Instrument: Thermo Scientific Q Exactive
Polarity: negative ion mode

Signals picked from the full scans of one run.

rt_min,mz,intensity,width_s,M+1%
7.71,151.059,4.3e4,13,-
7.71,157.077,4.0e4,19,-
7.71,144.111,3.9e4,133,-
7.71,163.051,3.8e4,20,-
7.71,171.056,3.8e4,32,-
7.73,173.004,4.1e5,59,-
7.73,155.911,3.3e5,10,15
7.73,225.026,2.9e5,20,-
7.73,207.047,2.8e5,48,-
7.73,263.063,2.7e5,11,-
7.73,329.081,2.5e5,10,-
7.73,130.996,2.5e5,16,-
7.73,123.048,2.3e5,33,-
7.73,375.114,1.2e5,10,-
7.73,98.967,1.1e5,92,-
7.73,227.023,1.1e5,19,-
7.73,209.057,9.1e4,11,-
7.73,186.040,8.4e4,13,-
7.73,265.060,8.2e4,11,-
7.73,235.042,8.0e4,16,-
7.73,94.030,7.5e4,39,-
7.73,279.072,7.3e4,10,-
7.73,213.017,6.5e4,22,-
7.73,328.085,5.9e4,7,-
7.73,136.893,5.7e4,45,-
7.73,223.038,5.7e4,26,-
7.73,145.040,5.4e4,98,-
7.73,217.030,5.1e4,23,-
7.73,168.030,5.1e4,25,-
7.73,194.046,4.8e4,28,-
7.73,137.035,4.3e4,77,-
7.73,226.013,4.3e4,20,-
7.73,227.086,4.3e4,36,-
7.73,255.036,4.2e4,7,-
7.73,211.036,4.1e4,16,-
7.73,132.993,4.0e4,19,-
7.73,242.103,3.9e4,22,-
7.73,188.035,3.7e4,23,-
7.75,223.029,3.1e5,19,-
7.75,233.044,2.7e5,17,-
7.75,188.023,2.6e5,17,-
7.75,195.088,1.6e5,10,-
7.75,135.048,9.3e4,26,-
7.75,190.020,8.0e4,17,-
7.75,242.078,7.9e4,25,-
7.75,159.025,7.2e4,51,-
7.75,211.084,5.3e4,22,-
7.75,280.987,5.2e4,19,-
7.75,343.116,4.5e4,14,-
7.75,160.040,4.1e4,48,-
7.78,220.031,4.2e5,25,-
7.78,87.045,3.5e5,141,-
7.78,306.058,3.5e5,9,-
7.78,329.152,3.1e5,22,22
7.78,89.043,2.8e5,29,-
7.78,105.038,2.2e5,57,-
7.78,189.036,1.9e5,17,-
7.78,182.057,1.4e5,29,-
7.78,152.883,1.4e5,44,-
7.78,97.965,6.4e4,30,-
7.78,303.083,6.1e4,7,-
7.78,162.019,5.7e4,79,-
7.78,321.102,5.7e4,7,-
7.78,221.139,5.4e4,14,-
7.78,319.055,5.3e4,19,-
7.78,188.955,5.0e4,20,-
7.78,120.045,4.8e4,32,-
7.78,216.078,4.4e4,36,-
7.78,186.036,3.8e4,16,-
7.80,115.040,4.2e5,96,6
7.80,101.061,4.2e5,156,-
7.80,121.032,3.2e5,25,-
7.80,138.019,3.0e5,98,-
7.80,146.024,3.0e5,106,-
7.80,151.062,1.8e5,20,-
7.80,129.092,1.6e5,130,-
7.80,219.175,1.3e5,119,-
7.80,89.035,1.1e5,25,-
7.80,137.024,6.9e4,129,-
7.80,246.913,5.6e4,23,-
7.80,110.025,5.4e4,30,-
7.80,153.059,5.0e4,29,-
7.80,74.999,4.5e4,30,-
7.80,285.182,4.5e4,16,-
7.80,317.058,4.1e4,16,-
7.80,89.015,3.9e4,26,-
7.80,159.066,3.8e4,93,-
7.83,115.076,2.8e5,137,-
7.83,134.036,1.7e5,57,-
7.83,150.886,1.3e5,41,-
7.83,103.022,7.5e4,54,-
7.83,282.984,6.6e4,23,-
7.83,156.005,6.4e4,113,-
7.83,173.829,5.7e4,30,-
7.83,186.957,5.4e4,17,-
7.83,192.030,5.4e4,29,-
7.83,135.031,4.2e4,14,-
7.83,340.943,4.0e4,22,-
7.83,244.916,3.8e4,23,-
7.85,130.087,3.5e5,97,-
